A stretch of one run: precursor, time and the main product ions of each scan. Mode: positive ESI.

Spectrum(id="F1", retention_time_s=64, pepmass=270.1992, mz=[98.065, 113.113, 138.132, 141.107, 166.128, 183.154, 184.153, 211.149, 212.152, 253.170, 270.197], y=[11, 6, 7, 13, 16, 70, 8, 100, 21, 5, 14])

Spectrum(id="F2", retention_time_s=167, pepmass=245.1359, mz=[98.064, 103.059, 120.086, 121.093, 125.076, 137.076, 148.078, 153.072, 154.079, 155.080, 172.117, 217.138], y=[7, 9, 39, 5, 4, 4, 3, 12, 100, 12, 19, 11])

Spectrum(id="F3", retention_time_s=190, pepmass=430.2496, mz=[99.049, 115.044, 123.122, 159.070, 216.127, 217.131, 242.143], y=[6, 9, 6, 20, 100, 11, 7])

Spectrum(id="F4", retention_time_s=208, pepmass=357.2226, mz=[99.048, 102.095, 115.043, 123.122, 143.097, 145.054, 159.071, 160.072, 176.098, 202.112, 203.115, 216.128, 217.129, 228.126, 242.142, 250.153, 324.218], y=[12, 7, 16, 11, 18, 27, 32, 5, 6, 62, 6, 100, 7, 6, 5, 4, 7])

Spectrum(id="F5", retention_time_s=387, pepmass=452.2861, mz=[280.269, 311.263, 312.266], y=[16, 100, 18])

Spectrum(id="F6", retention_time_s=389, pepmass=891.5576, mz=[216.067, 268.267, 280.268, 299.262, 300.266, 311.262, 312.265, 379.228, 391.228, 422.269, 434.267, 435.271, 440.278, 441.282, 452.278, 453.282], y=[7, 5, 7, 80, 13, 100, 17, 6, 6, 13, 13, 3, 26, 5, 30, 6])

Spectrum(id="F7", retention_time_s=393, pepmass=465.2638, mz=[98.990, 121.109, 155.016, 294.279, 299.261, 311.263, 312.265, 325.277, 326.279, 401.211, 419.218, 420.220], y=[8, 5, 15, 11, 18, 23, 5, 100, 15, 6, 26, 7])

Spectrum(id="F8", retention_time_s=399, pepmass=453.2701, mz=[98.988, 155.016, 280.266, 282.284, 299.260, 300.264, 311.262, 312.265], y=[6, 10, 14, 13, 26, 5, 100, 15])

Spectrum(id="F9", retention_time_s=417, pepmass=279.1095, mz=[105.037, 152.066, 153.070, 165.076, 166.082, 167.090, 168.093, 176.067, 177.074, 178.081, 179.087, 194.077, 195.084, 196.088, 205.074, 206.079, 223.079], y=[9, 24, 5, 25, 13, 100, 12, 12, 51, 72, 31, 19, 81, 10, 20, 7, 27])

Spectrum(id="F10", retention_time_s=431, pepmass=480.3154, mz=[265.256, 308.298, 309.303, 339.293, 340.296], y=[3, 14, 3, 100, 24])

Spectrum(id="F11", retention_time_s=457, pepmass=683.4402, mz=[683.433], y=[100])

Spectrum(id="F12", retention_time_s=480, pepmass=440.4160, mz=[102.096, 283.267, 284.270, 300.294, 301.296, 340.324, 341.327, 342.333, 440.410], y=[9, 73, 15, 16, 4, 100, 24, 3, 19])

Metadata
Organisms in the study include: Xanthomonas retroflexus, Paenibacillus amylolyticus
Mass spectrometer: microTOF LC
Extract: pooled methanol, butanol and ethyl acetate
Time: 24 h
Medium: 50% tryptic soy agar
Study: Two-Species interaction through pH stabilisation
